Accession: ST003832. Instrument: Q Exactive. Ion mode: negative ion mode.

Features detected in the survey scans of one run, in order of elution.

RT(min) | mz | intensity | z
4.40 | 125.900 | 1.0e5 | -
4.40 | 89.028 | 9.7e4 | -
4.40 | 391.023 | 6.6e4 | -
4.40 | 221.118 | 5.5e4 | -
4.42 | 119.024 | 1.9e5 | -
4.42 | 117.015 | 1.9e5 | -
4.42 | 438.079 | 1.6e5 | -
4.42 | 72.017 | 1.3e5 | -
4.42 | 329.013 | 1.3e5 | -
4.42 | 221.020 | 1.1e5 | -
4.42 | 335.063 | 1.1e5 | -
4.42 | 110.976 | 7.6e4 | -
4.42 | 767.547 | 6.3e4 | -
4.42 | 194.869 | 5.4e4 | -
4.44 | 436.079 | 2.3e5 | -
4.44 | 433.025 | 2.0e5 | 1
4.45 | 243.013 | 1.9e5 | -
4.45 | 116.986 | 1.3e5 | -
4.45 | 170.092 | 1.0e5 | -
4.45 | 104.036 | 7.5e4 | -
4.45 | 128.981 | 5.6e4 | -
4.47 | 795.149 | 7.2e4 | -
4.47 | 269.031 | 5.0e4 | -
4.47 | 600.096 | 4.7e4 | -
4.47 | 215.068 | 4.6e4 | -
4.50 | 173.096 | 2.2e5 | -
4.50 | 89.047 | 1.2e5 | -
4.50 | 117.053 | 1.2e5 | -
4.50 | 243.081 | 9.2e4 | -
4.50 | 221.042 | 8.0e4 | -
4.50 | 325.005 | 6.0e4 | -
4.50 | 257.029 | 4.6e4 | -
4.52 | 221.022 | 8.3e4 | -
4.52 | 74.033 | 7.3e4 | -
4.52 | 868.577 | 5.3e4 | -
4.52 | 220.944 | 4.9e4 | -
4.52 | 663.050 | 4.8e4 | -
4.55 | 393.049 | 6.0e5 | 1
4.55 | 390.021 | 3.8e5 | -
4.55 | 487.054 | 2.0e5 | -
4.55 | 599.093 | 1.4e5 | -
4.55 | 261.043 | 1.4e5 | -
4.55 | 334.019 | 1.1e5 | -
4.55 | 407.029 | 8.4e4 | -
4.55 | 152.981 | 7.6e4 | -
4.55 | 549.090 | 7.4e4 | -
4.55 | 137.036 | 6.3e4 | -
4.55 | 403.034 | 5.4e4 | -
4.55 | 430.045 | 5.3e4 | -
4.55 | 308.088 | 5.1e4 | -
4.55 | 388.034 | 5.0e4 | -
4.55 | 486.057 | 4.9e4 | -
4.55 | 465.106 | 4.9e4 | -
4.55 | 268.047 | 4.7e4 | -
4.56 | 565.088 | 1.8e5 | -
4.56 | 378.074 | 1.2e5 | -
4.56 | 330.028 | 1.2e5 | -
4.56 | 365.054 | 1.1e5 | 1
4.56 | 306.089 | 8.8e4 | -
4.56 | 406.994 | 6.4e4 | -
4.56 | 564.091 | 5.1e4 | -
4.57 | 466.054 | 1.2e5 | 1
4.57 | 117.024 | 1.1e5 | -
4.57 | 481.025 | 9.0e4 | -
4.57 | 436.092 | 6.5e4 | -
4.57 | 130.993 | 6.1e4 | -
4.57 | 94.030 | 4.8e4 | -
4.59 | 335.080 | 2.2e5 | -
4.59 | 248.021 | 9.7e4 | -
4.59 | 175.042 | 8.4e4 | -
4.59 | 125.900 | 6.0e4 | -
4.59 | 247.027 | 5.8e4 | -
4.59 | 250.057 | 5.2e4 | -
4.62 | 621.077 | 8.3e4 | -
4.62 | 85.005 | 5.6e4 | -
4.62 | 849.613 | 5.4e4 | -
4.62 | 174.041 | 4.5e4 | -
4.64 | 411.085 | 2.6e5 | -
4.64 | 117.015 | 1.1e5 | -
4.64 | 89.022 | 9.6e4 | -
4.64 | 709.074 | 8.7e4 | -
4.64 | 89.003 | 7.9e4 | -
4.64 | 116.986 | 7.9e4 | -
4.64 | 147.045 | 7.0e4 | -
4.64 | 348.075 | 7.0e4 | -
4.64 | 206.031 | 5.7e4 | -
4.64 | 436.055 | 5.6e4 | -
4.64 | 203.037 | 5.4e4 | -
4.64 | 375.074 | 5.3e4 | -
4.64 | 351.058 | 4.8e4 | -
4.64 | 143.072 | 4.7e4 | -
4.64 | 331.048 | 4.6e4 | -
4.64 | 789.554 | 4.6e4 | -
4.66 | 473.037 | 9.4e4 | -
4.67 | 182.991 | 1.0e5 | -
4.69 | 76.970 | 2.0e5 | -
4.69 | 88.041 | 7.2e4 | -
4.69 | 677.049 | 6.4e4 | 1
4.71 | 447.096 | 5.7e4 | -
4.72 | 117.015 | 1.1e5 | -
4.72 | 180.990 | 1.0e5 | -
4.72 | 129.014 | 8.9e4 | -
4.72 | 901.176 | 6.5e4 | -
4.72 | 129.058 | 6.4e4 | -
4.74 | 349.059 | 5.9e5 | 1
4.74 | 319.049 | 5.0e5 | 1
4.74 | 420.060 | 5.0e5 | -
4.74 | 376.070 | 4.5e5 | -
4.74 | 376.058 | 3.9e5 | -
4.74 | 406.068 | 3.6e5 | -
4.74 | 335.080 | 3.1e5 | -
4.74 | 435.060 | 2.9e5 | -
4.74 | 333.028 | 2.7e5 | -
4.74 | 419.064 | 2.3e5 | -
4.74 | 305.069 | 2.0e5 | -
4.74 | 130.051 | 2.0e5 | -
4.74 | 345.064 | 1.8e5 | -
4.74 | 348.063 | 1.5e5 | -
4.74 | 391.054 | 1.4e5 | -
4.74 | 318.053 | 1.1e5 | -
4.74 | 432.119 | 1.1e5 | -
4.74 | 437.040 | 1.1e5 | -
4.74 | 332.044 | 1.0e5 | -
4.74 | 318.064 | 1.0e5 | -
4.74 | 388.070 | 9.9e4 | -
4.74 | 375.074 | 9.9e4 | -
4.74 | 348.075 | 9.0e4 | -
4.74 | 278.024 | 8.8e4 | -
4.74 | 404.065 | 8.7e4 | -
4.74 | 431.063 | 7.7e4 | -
4.74 | 475.054 | 7.0e4 | -
4.74 | 449.075 | 6.9e4 | -
4.74 | 277.074 | 6.9e4 | -
4.74 | 418.081 | 6.7e4 | -
4.74 | 332.032 | 6.4e4 | -
4.74 | 491.085 | 6.2e4 | -
4.74 | 331.048 | 6.2e4 | -
4.74 | 157.015 | 6.1e4 | -
4.74 | 461.075 | 6.0e4 | -
4.74 | 639.107 | 5.4e4 | -
4.74 | 425.075 | 5.2e4 | -
4.74 | 465.069 | 5.1e4 | -
4.74 | 462.070 | 5.0e4 | -
4.74 | 793.549 | 4.8e4 | -
4.74 | 147.019 | 4.6e4 | -
4.74 | 422.076 | 4.5e4 | -
4.77 | 368.056 | 9.6e4 | -
4.77 | 191.029 | 6.9e4 | -
4.77 | 157.087 | 6.7e4 | -
4.77 | 145.010 | 5.4e4 | -
4.79 | 181.051 | 8.6e4 | -
4.79 | 288.976 | 7.3e4 | -
4.79 | 766.545 | 5.7e4 | -
4.82 | 137.941 | 6.5e4 | -
4.84 | 129.024 | 9.0e4 | -
4.84 | 87.045 | 6.2e4 | -
4.86 | 479.069 | 1.0e5 | -
4.87 | 258.062 | 4.1e5 | -
4.87 | 346.060 | 3.3e5 | -
4.87 | 129.015 | 9.6e4 | -
4.87 | 346.031 | 8.1e4 | -
4.87 | 249.026 | 7.3e4 | -
4.87 | 228.033 | 5.8e4 | -
4.87 | 900.179 | 5.7e4 | -
4.87 | 176.029 | 5.6e4 | -
4.87 | 157.051 | 5.3e4 | -
4.87 | 849.613 | 4.8e4 | -
4.87 | 818.559 | 4.6e4 | -
4.89 | 841.158 | 1.7e5 | 1
4.89 | 91.040 | 9.5e4 | -
4.89 | 840.161 | 8.6e4 | -
4.91 | 367.053 | 5.9e5 | -
4.91 | 305.069 | 1.1e5 | -
4.92 | 408.096 | 1.2e5 | -
4.92 | 117.015 | 5.2e4 | -
4.94 | 653.103 | 1.5e5 | -
4.94 | 191.011 | 1.0e5 | -
4.94 | 428.069 | 8.3e4 | -
4.94 | 191.028 | 6.9e4 | -
4.94 | 191.089 | 5.2e4 | -
4.94 | 407.101 | 5.0e4 | -
4.96 | 345.028 | 5.9e5 | -
4.97 | 219.052 | 5.0e4 | -
4.99 | 129.015 | 1.4e5 | -
4.99 | 125.900 | 6.9e4 | -
4.99 | 551.106 | 6.8e4 | -
4.99 | 173.027 | 6.6e4 | -
4.99 | 82.030 | 4.7e4 | -
5.02 | 146.046 | 2.6e5 | -
5.02 | 171.078 | 1.5e5 | -
5.02 | 128.981 | 7.9e4 | -
5.02 | 371.975 | 6.4e4 | -
5.04 | 190.950 | 6.2e4 | -
5.04 | 125.025 | 5.7e4 | -
5.07 | 305.069 | 6.5e4 | -
5.09 | 347.043 | 1.3e5 | -
5.12 | 191.092 | 6.1e4 | -
5.12 | 145.010 | 5.4e4 | -
5.14 | 98.025 | 2.1e5 | -
5.14 | 125.900 | 7.5e4 | -
